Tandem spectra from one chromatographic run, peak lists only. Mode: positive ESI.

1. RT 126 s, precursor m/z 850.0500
808.0028 100
809.0043 21
810.0161 11
270.9181 9
807.9338 8
625.4130 8
606.9323 7
720.8693 7
673.3506 7
546.7804 6
412.0267 6
738.1303 6
655.9741 5
358.8293 5
517.1401 5
307.1327 5
600.8303 5
602.9500 5

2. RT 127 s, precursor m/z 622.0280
622.0283 100
540.0028 19
477.9877 11
333.0539 9
461.1031 9
360.0768 8
478.0501 8
196.9768 8
400.3278 8
480.9666 7
351.9569 7
366.8553 6
462.9323 6
324.2220 6
393.9823 6
413.9801 6
504.9849 5
468.8802 5

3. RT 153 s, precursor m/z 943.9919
943.9874 100
740.2972 23
714.9855 19
385.2263 19
301.0687 17
803.0892 17
508.0287 16
594.0330 16
682.9780 15
718.8333 15
790.8486 15
667.0842 14
754.9021 14
320.1488 14
441.5134 14
517.2411 14
706.0219 14
808.9249 13

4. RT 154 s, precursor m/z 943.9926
943.9871 100
620.0550 24
401.9188 16
321.0983 15
241.1423 15
903.7920 14
343.9676 13
369.1912 13
629.0894 13
577.9389 13
642.0706 13
703.0229 13
496.9538 12
687.9797 12
321.1651 12
793.1011 12
736.7253 11
567.0547 11

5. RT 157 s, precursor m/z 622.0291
622.0281 100
540.0096 22
301.0659 13
393.9682 11
458.4636 10
418.0094 9
382.9820 8
337.0814 8
500.8583 8
509.1109 7
477.9721 7
577.1757 7
504.8973 7
416.9659 7
341.1658 6
505.1470 6
321.0459 6
477.9990 6

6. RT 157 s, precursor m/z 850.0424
807.9979 100
809.0102 17
675.9751 12
420.0543 11
301.0738 10
511.0484 10
541.5004 10
575.5161 10
402.0766 9
508.0238 9
760.0869 9
375.0068 8
618.1024 8
809.1898 8
511.1367 8
513.1057 8
526.7617 7
565.8256 7

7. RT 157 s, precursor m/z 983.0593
922.0190 100
923.0182 34
409.1972 21
301.0732 21
691.3431 18
841.1153 16
937.8688 15
564.1099 15
415.4509 14
552.0338 14
460.8929 14
597.9238 14
613.1617 14
377.1981 14
727.2770 13
570.1063 12
647.0552 12
484.9257 12

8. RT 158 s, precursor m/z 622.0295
622.0306 100
540.0071 30
325.1245 10
323.1421 10
345.1961 9
209.0768 9
417.1053 8
455.9933 8
558.0103 7
308.9398 7
407.0805 7
340.9440 7
445.0717 7
303.0730 6
295.1160 6
384.1041 6
287.0878 6
342.1172 6

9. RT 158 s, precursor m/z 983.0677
922.0098 100
923.0200 23
783.0156 17
806.8237 15
408.1027 14
591.0576 14
391.0939 13
828.6605 13
462.8596 12
594.0392 12
647.1162 12
742.4825 12
555.9395 11
574.9415 11
647.9188 11
924.1267 11
649.1401 11
673.9773 11

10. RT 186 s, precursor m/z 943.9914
943.9895 100
722.5453 16
692.8906 15
540.1149 15
552.7455 14
351.1520 13
253.1397 11
901.9960 11
439.2351 11
384.1738 10
780.8568 10
616.9891 10
752.8653 10
520.9161 9
599.3270 9
764.9058 9
701.0623 9
324.1165 9

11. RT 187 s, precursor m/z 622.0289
622.0284 100
299.1330 12
477.9899 12
330.9406 10
365.0484 10
350.0915 10
221.0764 9
202.8741 8
257.1327 8
241.1054 8
354.9591 8
432.1189 8
539.9993 8
558.1632 8
486.5896 8
515.1968 7
321.1321 7
569.2133 7

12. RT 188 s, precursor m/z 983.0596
922.0096 100
923.0334 23
682.9519 19
645.8565 18
392.1789 17
838.7004 16
742.8952 15
943.9636 15
745.6624 15
668.9127 14
741.0090 14
527.9849 14
674.5353 14
924.0632 13
663.0911 13
610.2791 13
883.8022 13
819.1194 12

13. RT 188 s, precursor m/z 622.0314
622.0280 100
393.9731 19
257.0664 14
353.1497 13
323.0171 13
414.0239 12
385.1045 11
430.0455 11
374.0128 10
225.1124 10
307.1508 10
311.9409 10
380.7058 9
343.1678 9
558.0355 9
417.8819 9
486.9423 9
417.2103 9

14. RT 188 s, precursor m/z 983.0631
922.0093 100
387.0471 16
529.2515 11
378.1010 9
512.0245 9
596.0051 9
308.0147 8
910.1719 8
533.1419 8
325.1688 8
323.1844 7
434.1375 7
694.1401 7
594.0102 7
922.1461 7
691.1007 7
939.2134 6
624.9998 6

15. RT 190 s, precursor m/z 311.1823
207.1336 100
219.0658 100
201.0922 81
204.0245 76
227.0971 73
308.9385 64
274.0679 51
231.1395 50
209.7684 41
283.0508 40
183.0372 28

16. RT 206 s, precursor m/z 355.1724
355.1735 100
353.1853 20
187.1748 16
201.1359 13
242.0214 12
340.0927 12
235.1244 11
233.0787 11
321.2076 10
278.0594 9
309.0568 9
275.1002 9
220.9058 9
343.9634 9
239.0793 8
307.1067 7
295.2233 6
215.0463 5

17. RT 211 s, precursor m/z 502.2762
184.0747 100
185.0400 22
412.1446 17
465.0081 17
203.1410 16
313.0162 16
241.9806 14
365.0648 14
210.0354 14
426.1703 13
328.2386 13
449.9224 13
394.0398 13
430.0220 12
369.0354 12
257.1107 12
304.9561 11
251.1847 11

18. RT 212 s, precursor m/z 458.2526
184.0728 100
185.0589 17
314.1433 16
282.0590 14
170.0093 12
347.0335 11
213.1304 11
247.0711 11
217.0057 10
428.1623 10
240.9858 10
243.0961 10
364.1511 10
308.1326 9
293.0219 9
313.0392 9
322.2598 9
371.0697 9

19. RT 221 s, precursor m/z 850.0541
807.9946 100
808.9973 18
448.7892 12
676.0035 10
364.1642 10
575.8665 10
681.5785 9
607.5230 9
651.5499 8
354.1647 8
318.1435 8
578.1639 7
531.1887 7
500.0303 7
539.0313 7
847.2299 7
488.0610 7
449.2088 7

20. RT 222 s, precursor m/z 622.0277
622.0325 100
320.1266 24
188.1670 22
363.1818 22
471.7367 21
477.9947 21
221.1009 19
540.0049 19
570.1221 19
620.2162 18
567.1595 18
285.0272 17
346.0027 17
516.1763 17
620.2645 17
341.9244 17
477.1070 16
314.0482 16

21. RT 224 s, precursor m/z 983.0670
922.0129 100
923.0289 24
706.6177 22
739.1060 21
814.0569 19
681.6230 18
813.0455 18
731.8190 18
644.2264 17
773.1392 17
481.1436 16
739.0150 16
803.1830 16
590.8861 16
665.0344 15
375.9333 15
387.0374 15
487.1879 13

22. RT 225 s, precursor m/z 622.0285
622.0266 100
540.0068 37
387.1220 13
496.1672 13
595.0911 11
453.1417 11
462.1085 11
501.1227 10
467.1093 10
397.0032 9
330.8115 9
200.0984 9
295.0399 9
555.7769 9
570.1522 9
441.1945 9
229.1405 8
607.2445 8

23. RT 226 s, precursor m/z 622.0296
622.0297 100
539.9998 23
307.1878 14
253.1444 14
188.0835 12
358.0061 12
261.0999 11
350.8920 10
392.8150 10
184.1023 9
450.9208 9
479.0797 9
285.0760 9
279.0786 9
324.0494 9
462.1587 9
220.0584 9
219.0701 8

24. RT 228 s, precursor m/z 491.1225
287.0553 100
288.0594 23
289.1978 17
314.1252 15
227.1875 15
385.1697 14
489.2408 13
324.0924 13
182.9944 13
442.1034 13
251.9868 12
189.1251 12
339.2415 12
346.8470 12
299.0524 11
207.1466 11
327.0121 11
251.0845 11

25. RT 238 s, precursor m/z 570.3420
184.0737 100
354.1747 19
192.0709 15
464.1390 15
260.9540 15
265.0766 13
536.1916 12
253.0491 12
347.1877 12
370.1281 12
437.1264 12
533.2807 12
344.0572 12
432.1035 11
241.0410 11
394.0942 11
264.9706 11
286.7787 11

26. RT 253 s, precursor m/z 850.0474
808.0017 100
808.9994 19
427.1678 13
273.0415 13
649.1714 12
573.1014 12
429.2267 12
401.1420 10
608.0528 10
332.2107 10
355.1032 10
626.1930 10
527.5905 9
396.0851 9
640.1379 9
709.3192 9
396.2268 9
722.3074 9

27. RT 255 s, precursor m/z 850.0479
808.0060 100
809.9960 13
809.0117 13
526.1344 12
394.0798 11
411.2644 10
521.2275 10
366.0994 10
621.9608 10
415.1364 10
331.1237 10
599.0530 10
646.7682 10
650.2169 10
395.2351 10
319.1491 9
741.2148 9
666.0801 9

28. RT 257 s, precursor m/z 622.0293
622.0322 100
217.1253 15
620.2895 15
218.1302 11
450.1335 11
305.0658 11
558.2819 11
388.2106 11
311.1146 10
258.0959 10
543.1326 10
314.8618 10
355.0836 10
262.1155 10
478.9336 10
418.0411 9
437.2372 9
175.1115 9

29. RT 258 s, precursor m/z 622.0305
622.0276 100
540.0003 37
281.1396 22
601.1891 21
282.0757 19
193.1585 17
210.9126 17
235.1835 17
184.0649 16
351.0544 16
369.2220 16
323.1915 16
341.9825 15
371.2211 15
375.0665 15
405.2500 15
421.3655 15
272.0836 14

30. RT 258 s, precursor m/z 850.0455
807.9965 100
809.0145 24
653.0682 15
477.2338 11
634.6187 10
501.1647 10
402.9725 9
493.1581 9
514.1639 9
529.4385 8
669.0408 8
297.0868 8
499.2607 7
418.2291 7
679.2090 7
489.2867 7
497.2770 7
415.9520 7

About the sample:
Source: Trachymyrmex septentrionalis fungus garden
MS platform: maXis
Extract: dichloromethane/methanol
Material: fungus garden
Method: C18 reversed phase, ESI, maXis Q-TOF
Data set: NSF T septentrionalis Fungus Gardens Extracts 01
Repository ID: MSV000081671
